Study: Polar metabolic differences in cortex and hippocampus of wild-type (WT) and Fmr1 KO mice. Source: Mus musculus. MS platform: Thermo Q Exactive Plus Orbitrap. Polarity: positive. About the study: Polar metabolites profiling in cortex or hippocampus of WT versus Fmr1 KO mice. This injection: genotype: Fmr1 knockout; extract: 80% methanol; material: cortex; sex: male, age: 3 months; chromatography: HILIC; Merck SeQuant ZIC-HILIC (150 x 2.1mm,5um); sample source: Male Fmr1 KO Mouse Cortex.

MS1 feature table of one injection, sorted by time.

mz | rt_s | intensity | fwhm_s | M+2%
233.149 | 677 | 1.1e5 | 15 | -
353.003 | 677 | 1.0e5 | 17 | -
109.856 | 677 | 9.8e4 | 20 | -
887.211 | 677 | 9.6e4 | 9 | -
984.880 | 677 | 7.7e4 | 19 | -
103.734 | 677 | 6.4e4 | 10 | -
989.056 | 678 | 5.1e5 | 29 | -
932.720 | 678 | 3.9e5 | 12 | -
988.231 | 678 | 3.4e5 | 15 | -
987.643 | 678 | 3.0e5 | 22 | -
883.628 | 678 | 2.0e5 | 19 | -
986.174 | 678 | 1.9e5 | 23 | -
97.992 | 678 | 1.8e5 | 33 | -
987.348 | 678 | 1.7e5 | 16 | -
885.996 | 678 | 1.3e5 | 13 | -
236.998 | 678 | 1.1e5 | 20 | -
103.746 | 678 | 1.0e5 | 19 | -
882.365 | 678 | 9.9e4 | 13 | -
103.740 | 678 | 9.3e4 | 17 | -
144.138 | 678 | 9.2e4 | 26 | -
103.753 | 678 | 8.7e4 | 19 | -
252.073 | 678 | 7.2e4 | 10 | -
840.599 | 679 | 4.1e5 | 19 | -
932.886 | 679 | 3.2e5 | 23 | -
987.761 | 679 | 3.0e5 | 22 | -
883.839 | 679 | 2.3e5 | 25 | -
935.052 | 679 | 2.0e5 | 17 | -
885.105 | 679 | 1.9e5 | 28 | -
800.523 | 679 | 1.8e5 | 25 | -
988.115 | 679 | 1.8e5 | 16 | -
985.935 | 679 | 1.5e5 | 29 | -
935.661 | 679 | 1.5e5 | 16 | -
991.292 | 679 | 1.5e5 | 16 | -
930.607 | 679 | 1.4e5 | 13 | -
985.288 | 679 | 1.4e5 | 13 | -
986.404 | 679 | 1.4e5 | 19 | -
406.145 | 679 | 1.3e5 | 23 | -
881.791 | 679 | 1.2e5 | 13 | -
839.648 | 679 | 1.2e5 | 22 | -
933.274 | 679 | 1.1e5 | 16 | -
89.060 | 679 | 6.7e4 | 12 | -
606.084 | 681 | 3.0e5 | 16 | -
987.465 | 681 | 3.0e5 | 22 | -
991.174 | 681 | 2.0e5 | 12 | -
990.876 | 681 | 1.8e5 | 16 | -
800.379 | 681 | 1.6e5 | 13 | -
933.108 | 681 | 1.6e5 | 16 | -
486.063 | 681 | 1.6e5 | 17 | -
930.494 | 681 | 1.5e5 | 13 | -
935.995 | 681 | 1.3e5 | 15 | -
886.627 | 681 | 1.2e5 | 17 | -
936.275 | 681 | 1.1e5 | 16 | -
989.292 | 681 | 1.1e5 | 15 | -
930.443 | 681 | 9.1e4 | 7 | -
933.442 | 682 | 5.2e5 | 20 | -
130.086 | 682 | 3.5e5 | 22 | -
884.999 | 682 | 2.8e5 | 19 | -
933.052 | 682 | 2.7e5 | 20 | -
883.577 | 682 | 2.4e5 | 20 | -
991.113 | 682 | 2.1e5 | 19 | -
932.497 | 682 | 2.0e5 | 17 | -
930.719 | 682 | 1.4e5 | 12 | -
931.387 | 682 | 1.3e5 | 12 | -
935.387 | 682 | 1.3e5 | 10 | -
885.840 | 682 | 1.3e5 | 26 | -
989.114 | 684 | 3.5e5 | 17 | -
987.525 | 684 | 3.2e5 | 17 | -
934.220 | 684 | 2.6e5 | 32 | -
527.034 | 684 | 1.4e5 | 16 | -
886.896 | 684 | 1.2e5 | 9 | -
791.857 | 684 | 9.7e4 | 7 | -
885.052 | 685 | 2.8e5 | 13 | -
931.330 | 685 | 2.6e5 | 22 | -
157.170 | 685 | 7.9e4 | 6 | -
112.112 | 685 | 6.9e4 | 7 | -
840.698 | 687 | 2.0e5 | 35 | -
191.139 | 687 | 1.9e5 | 19 | -
885.894 | 687 | 1.3e5 | 13 | -
936.332 | 687 | 1.2e5 | 20 | -
203.223 | 687 | 1.2e5 | 57 | -
932.664 | 688 | 2.9e5 | 26 | -
883.780 | 688 | 1.6e5 | 12 | -
885.681 | 688 | 1.5e5 | 22 | -
330.073 | 688 | 1.4e5 | 67 | -
672.667 | 690 | 5.4e5 | 16 | -
765.378 | 690 | 4.4e5 | 23 | -
887.677 | 690 | 3.8e5 | 13 | -
792.461 | 690 | 3.0e5 | 7 | -
764.689 | 690 | 2.4e5 | 10 | -
739.697 | 691 | 5.8e5 | 6 | -
715.902 | 691 | 5.5e5 | 15 | -
672.697 | 691 | 5.1e5 | 16 | -
821.997 | 691 | 4.9e5 | 23 | -
672.636 | 691 | 4.7e5 | 7 | -
792.497 | 691 | 4.5e5 | 16 | -
853.575 | 691 | 4.3e5 | 9 | -
765.204 | 691 | 3.6e5 | 9 | -
672.757 | 691 | 3.6e5 | 15 | -
765.169 | 691 | 3.4e5 | 19 | -
792.533 | 691 | 3.0e5 | 20 | -
693.813 | 691 | 2.9e5 | 15 | -
715.385 | 691 | 2.9e5 | 10 | -
924.454 | 691 | 2.8e5 | 15 | -
822.072 | 691 | 2.7e5 | 16 | -
853.651 | 691 | 2.7e5 | 19 | -
934.997 | 691 | 2.5e5 | 6 | -
218.150 | 691 | 2.5e5 | 20 | -
792.855 | 691 | 2.4e5 | 12 | -
931.050 | 691 | 2.0e5 | 12 | -
739.332 | 691 | 2.0e5 | 13 | -
792.641 | 693 | 5.8e5 | 13 | -
693.593 | 693 | 5.6e5 | 7 | -
716.097 | 693 | 5.3e5 | 10 | -
765.239 | 693 | 5.0e5 | 15 | -
672.728 | 693 | 4.9e5 | 12 | -
716.161 | 693 | 4.8e5 | 17 | -
693.781 | 693 | 4.3e5 | 15 | -
715.419 | 693 | 4.3e5 | 7 | -
792.712 | 693 | 3.8e5 | 15 | -
672.788 | 693 | 3.7e5 | 16 | -
765.137 | 693 | 3.7e5 | 12 | -
887.517 | 693 | 3.4e5 | 13 | -
715.837 | 693 | 3.2e5 | 7 | -
821.812 | 693 | 3.0e5 | 17 | -
853.458 | 693 | 2.9e5 | 17 | -
652.911 | 693 | 2.7e5 | 12 | -
692.999 | 693 | 2.5e5 | 9 | -
716.224 | 693 | 2.5e5 | 19 | -
739.165 | 693 | 2.3e5 | 9 | -
715.548 | 693 | 1.6e5 | 15 | -
672.180 | 693 | 1.4e5 | 9 | -
739.933 | 694 | 5.8e5 | 10 | -
821.924 | 694 | 5.7e5 | 17 | -
792.749 | 694 | 5.6e5 | 12 | -
693.656 | 694 | 5.5e5 | 13 | -
792.570 | 694 | 5.1e5 | 10 | -
715.934 | 694 | 5.0e5 | 16 | -
821.851 | 694 | 4.6e5 | 10 | -
653.000 | 694 | 3.3e5 | 10 | -
964.689 | 694 | 3.1e5 | 12 | -
765.548 | 694 | 3.1e5 | 15 | -
821.886 | 694 | 2.6e5 | 19 | -
924.538 | 694 | 2.2e5 | 7 | -
765.101 | 694 | 2.1e5 | 16 | -
634.315 | 694 | 2.1e5 | 10 | -
715.772 | 694 | 2.0e5 | 9 | -
133.097 | 695 | 5.4e5 | 25 | -
765.343 | 695 | 5.0e5 | 10 | -
693.560 | 695 | 4.8e5 | 10 | -
716.128 | 695 | 4.6e5 | 13 | -
792.678 | 695 | 4.4e5 | 12 | -
652.852 | 695 | 4.2e5 | 12 | -
672.605 | 695 | 4.1e5 | 13 | -
792.605 | 695 | 4.0e5 | 10 | -
693.751 | 695 | 3.8e5 | 10 | -
739.631 | 695 | 3.3e5 | 9 | -
765.482 | 695 | 3.3e5 | 16 | -
853.611 | 695 | 3.2e5 | 7 | -
652.971 | 695 | 3.2e5 | 15 | -
853.535 | 695 | 3.2e5 | 17 | -
821.961 | 695 | 2.9e5 | 19 | -
792.784 | 695 | 2.6e5 | 22 | -
652.794 | 695 | 2.3e5 | 13 | -
924.579 | 695 | 2.2e5 | 7 | -
887.796 | 695 | 2.1e5 | 9 | -
740.632 | 695 | 2.0e5 | 10 | -
693.096 | 695 | 1.9e5 | 16 | -
742.363 | 695 | 1.8e5 | 13 | -
718.676 | 695 | 1.8e5 | 17 | -
715.869 | 697 | 5.4e5 | 13 | -
740.033 | 697 | 4.4e5 | 12 | -
652.883 | 697 | 3.9e5 | 13 | -
792.820 | 697 | 3.3e5 | 16 | -
924.495 | 697 | 3.2e5 | 10 | -
718.612 | 697 | 3.1e5 | 9 | -
924.745 | 697 | 3.0e5 | 9 | -
887.636 | 697 | 3.0e5 | 16 | -
693.499 | 697 | 2.9e5 | 12 | -
765.515 | 697 | 2.9e5 | 19 | -
739.664 | 697 | 2.9e5 | 16 | -
693.844 | 697 | 2.6e5 | 23 | -
742.597 | 697 | 2.6e5 | 9 | -
964.646 | 697 | 2.5e5 | 9 | -
887.555 | 697 | 2.4e5 | 12 | -
693.530 | 697 | 2.3e5 | 16 | -
675.090 | 697 | 2.1e5 | 10 | -
767.995 | 697 | 1.9e5 | 15 | -
853.688 | 697 | 1.5e5 | 25 | -
824.885 | 697 | 1.5e5 | 20 | -
933.998 | 698 | 5.5e5 | 9 | -
742.464 | 698 | 4.9e5 | 10 | -
765.412 | 698 | 4.7e5 | 20 | -
672.909 | 698 | 4.3e5 | 7 | -
822.034 | 698 | 4.1e5 | 9 | -
652.940 | 698 | 3.9e5 | 15 | -
672.818 | 698 | 3.4e5 | 17 | -
887.595 | 698 | 3.0e5 | 15 | -
824.960 | 698 | 2.7e5 | 10 | -
718.708 | 698 | 2.4e5 | 12 | -
693.124 | 698 | 2.1e5 | 15 | -
764.861 | 698 | 1.4e5 | 15 | -
964.823 | 698 | 1.3e5 | 12 | -
742.530 | 700 | 3.3e5 | 10 | -
795.464 | 700 | 3.1e5 | 10 | -
739.267 | 700 | 3.0e5 | 9 | -
742.396 | 700 | 2.5e5 | 15 | -
887.435 | 700 | 2.4e5 | 12 | -
795.388 | 700 | 2.2e5 | 12 | -
115.087 | 700 | 2.1e5 | 29 | -
696.154 | 700 | 1.9e5 | 10 | -
739.097 | 700 | 1.4e5 | 9 | -
742.499 | 701 | 2.3e5 | 12 | -
672.061 | 701 | 1.7e5 | 17 | -
990.053 | 701 | 1.5e5 | 7 | -
795.425 | 701 | 1.2e5 | 13 | -
362.985 | 703 | 3.9e5 | 22 | -
696.028 | 703 | 3.2e5 | 12 | -
340.063 | 703 | 1.1e5 | 20 | -
322.992 | 704 | 3.2e5 | 19 | -
840.600 | 704 | 2.7e5 | 10 | -
742.564 | 704 | 2.5e5 | 17 | -
406.145 | 704 | 2.1e5 | 16 | -
884.416 | 704 | 1.4e5 | 12 | -
340.019 | 706 | 2.5e5 | 16 | -
740.598 | 706 | 1.5e5 | 9 | -
765.204 | 707 | 2.2e5 | 15 | -
344.974 | 707 | 1.3e5 | 9 | -
933.053 | 709 | 1.2e5 | 13 | -
148.060 | 709 | 1.1e5 | 41 | -
693.686 | 710 | 1.3e5 | 7 | -
792.460 | 711 | 2.3e5 | 17 | -
672.727 | 711 | 1.5e5 | 13 | -
189.135 | 711 | 1.5e5 | 17 | -
86.097 | 713 | 5.7e5 | 6 | -
792.746 | 716 | 1.3e5 | 16 | -
190.107 | 716 | 9.3e4 | 50 | -
269.211 | 716 | 7.0e4 | 32 | -
840.498 | 719 | 1.5e5 | 13 | -
98.097 | 719 | 1.0e5 | 68 | -
90.055 | 719 | 9.1e4 | 48 | -
739.830 | 720 | 1.6e5 | 9 | -
250.038 | 720 | 1.0e5 | 18 | -
934.882 | 722 | 8.6e4 | 10 | -
716.029 | 722 | 6.5e4 | 10 | -
523.998 | 723 | 3.7e5 | 20 | -
171.138 | 723 | 5.9e4 | 12 | -
405.009 | 725 | 1.2e5 | 16 | -
840.647 | 730 | 1.2e5 | 20 | -
672.757 | 730 | 1.1e5 | 10 | -
132.089 | 730 | 7.2e4 | 18 | -
932.660 | 732 | 1.1e5 | 12 | -
989.172 | 732 | 1.0e5 | 13 | -
884.734 | 735 | 3.2e5 | 35 | -
325.160 | 735 | 2.4e5 | 15 | -
330.073 | 735 | 1.7e5 | 84 | -
739.696 | 735 | 1.1e5 | 12 | -
164.930 | 735 | 9.9e4 | 32 | -
714.473 | 735 | 9.7e4 | 19 | -
111.044 | 736 | 7.3e4 | 22 | -
128.954 | 741 | 1.4e5 | 42 | -
714.726 | 741 | 1.3e5 | 28 | -
220.925 | 741 | 9.0e4 | 28 | -
933.997 | 742 | 3.6e5 | 32 | -
884.364 | 742 | 1.2e5 | 20 | -
693.750 | 744 | 1.2e5 | 6 | -
840.750 | 744 | 1.2e5 | 20 | -
157.170 | 746 | 2.1e5 | 79 | -
279.093 | 746 | 2.1e5 | 10 | -
987.819 | 746 | 1.0e5 | 17 | -
714.472 | 746 | 9.8e4 | 17 | -
933.441 | 748 | 1.5e5 | 23 | -
769.242 | 748 | 1.1e5 | 13 | -
765.446 | 748 | 9.9e4 | 7 | -
716.130 | 748 | 6.9e4 | 10 | -
884.524 | 749 | 3.4e5 | 25 | -
110.072 | 749 | 1.4e5 | 84 | -
933.663 | 751 | 5.5e5 | 29 | -
884.840 | 751 | 4.0e5 | 19 | -
884.471 | 751 | 2.1e5 | 25 | -
840.601 | 751 | 1.4e5 | 22 | -
324.217 | 751 | 7.4e4 | 16 | -
884.788 | 752 | 3.8e5 | 6 | -
989.114 | 752 | 1.7e5 | 20 | -
705.306 | 752 | 1.6e5 | 22 | -
232.165 | 754 | 4.0e5 | 20 | -
304.066 | 754 | 2.0e5 | 16 | -
366.040 | 754 | 1.1e5 | 16 | -
226.086 | 754 | 8.8e4 | 22 | -
144.138 | 754 | 8.1e4 | 26 | -
218.186 | 755 | 3.9e5 | 41 | -
714.558 | 755 | 1.4e5 | 29 | -
705.139 | 755 | 1.4e5 | 42 | -
147.119 | 755 | 1.2e5 | 17 | -
672.727 | 755 | 1.1e5 | 15 | -
215.223 | 755 | 8.5e4 | 10 | -
884.577 | 757 | 3.0e5 | 44 | -
367.134 | 757 | 1.5e5 | 23 | -
112.076 | 757 | 1.3e5 | 17 | -
987.468 | 757 | 1.3e5 | 7 | -
185.069 | 757 | 9.8e4 | 20 | -
204.226 | 757 | 9.7e4 | 31 | -
276.071 | 757 | 8.3e4 | 7 | -
117.102 | 757 | 8.1e4 | 25 | -
988.466 | 758 | 4.9e5 | 44 | -
358.200 | 758 | 4.7e5 | 19 | -
884.629 | 758 | 4.1e5 | 29 | -
934.166 | 758 | 1.8e5 | 16 | -
101.108 | 758 | 9.0e4 | 9 | -
148.110 | 760 | 1.6e5 | 22 | -
989.055 | 760 | 1.5e5 | 15 | -
209.075 | 760 | 8.8e4 | 16 | -
89.060 | 760 | 8.1e4 | 13 | -
191.077 | 761 | 5.2e5 | 25 | -
210.108 | 761 | 1.4e5 | 26 | -
205.086 | 761 | 9.0e4 | 54 | -
269.211 | 761 | 8.8e4 | 25 | -
932.772 | 762 | 1.8e5 | 4 | -
840.649 | 762 | 1.7e5 | 9 | -
693.687 | 762 | 1.2e5 | 15 | -
271.143 | 762 | 1.1e5 | 29 | -
124.087 | 762 | 8.2e4 | 42 | -
172.116 | 762 | 6.9e4 | 15 | -
250.051 | 764 | 1.6e5 | 57 | -
128.071 | 764 | 1.2e5 | 60 | -
988.408 | 765 | 4.0e5 | 10 | -
714.642 | 765 | 1.5e5 | 20 | -
120.089 | 767 | 1.1e5 | 16 | -
137.060 | 767 | 9.6e4 | 22 | -
932.938 | 768 | 1.9e5 | 17 | -
934.109 | 768 | 1.6e5 | 48 | -
884.418 | 768 | 1.3e5 | 7 | -
988.349 | 770 | 1.7e5 | 23 | -
757.016 | 770 | 1.6e5 | 12 | -
190.107 | 770 | 8.0e4 | 12 | -
280.162 | 770 | 7.5e4 | 6 | -
255.097 | 771 | 1.7e5 | 33 | -
840.447 | 771 | 1.2e5 | 16 | -
120.102 | 771 | 7.3e4 | 16 | -
988.997 | 773 | 2.5e5 | 10 | -
116.107 | 773 | 7.4e4 | 20 | -
705.221 | 774 | 1.3e5 | 15 | -
220.925 | 774 | 9.4e4 | 19 | -
709.702 | 776 | 2.2e5 | 15 | -
118.065 | 776 | 8.3e4 | 13 | -
215.154 | 777 | 5.7e5 | 15 | -
709.763 | 777 | 1.8e5 | 17 | -
757.215 | 777 | 1.3e5 | 23 | -
709.889 | 778 | 2.1e5 | 19 | -
175.108 | 780 | 1.5e5 | 28 | -
144.927 | 781 | 7.5e4 | 9 | -
138.074 | 783 | 3.3e5 | 36 | -
933.606 | 784 | 4.3e5 | 9 | -
175.111 | 784 | 2.9e5 | 10 | -
668.191 | 786 | 1.7e5 | 12 | -
884.994 | 786 | 1.2e5 | 23 | -
115.087 | 786 | 7.3e4 | 7 | -
884.735 | 787 | 2.3e5 | 15 | -
709.639 | 789 | 2.7e5 | 20 | -
884.893 | 789 | 2.1e5 | 35 | -
177.123 | 789 | 1.9e5 | 28 | -
988.347 | 789 | 1.6e5 | 12 | -
668.132 | 789 | 1.4e5 | 15 | -
668.072 | 790 | 2.7e5 | 17 | -
709.826 | 790 | 2.1e5 | 29 | -
933.439 | 790 | 1.6e5 | 10 | -
699.885 | 790 | 1.6e5 | 7 | -
175.129 | 790 | 1.4e5 | 25 | -
175.111 | 791 | 3.8e5 | 28 | -
175.125 | 791 | 3.2e5 | 20 | -
386.206 | 791 | 3.0e5 | 23 | -
757.081 | 791 | 2.1e5 | 25 | -
157.108 | 791 | 1.3e5 | 25 | -
116.071 | 793 | 5.5e5 | 35 | -
746.408 | 793 | 1.4e5 | 16 | -
219.109 | 794 | 4.2e5 | 22 | -
219.083 | 794 | 1.9e5 | 20 | -
840.648 | 794 | 1.6e5 | 12 | -
699.822 | 794 | 1.6e5 | 13 | -
691.881 | 794 | 1.4e5 | 9 | -
179.090 | 794 | 8.7e4 | 17 | -
988.290 | 794 | 8.2e4 | 9 | -
114.103 | 794 | 7.4e4 | 17 | -
197.101 | 796 | 5.0e5 | 22 | -
213.075 | 797 | 7.6e4 | 15 | -
737.938 | 799 | 2.0e5 | 17 | -
260.171 | 799 | 1.8e5 | 29 | -
988.406 | 800 | 2.3e5 | 12 | -
932.998 | 800 | 1.8e5 | 7 | -
884.473 | 802 | 1.6e5 | 13 | -
738.072 | 802 | 1.3e5 | 13 | -
122.076 | 802 | 1.1e5 | 28 | -
137.060 | 802 | 6.6e4 | 9 | -
166.086 | 802 | 6.3e4 | 9 | -
933.607 | 803 | 3.9e5 | 12 | -
709.765 | 803 | 1.2e5 | 22 | -
94.065 | 803 | 9.3e4 | 16 | -
933.552 | 805 | 3.0e5 | 26 | -
884.522 | 805 | 1.5e5 | 34 | -
884.682 | 806 | 2.5e5 | 36 | -
840.496 | 806 | 1.5e5 | 15 | -
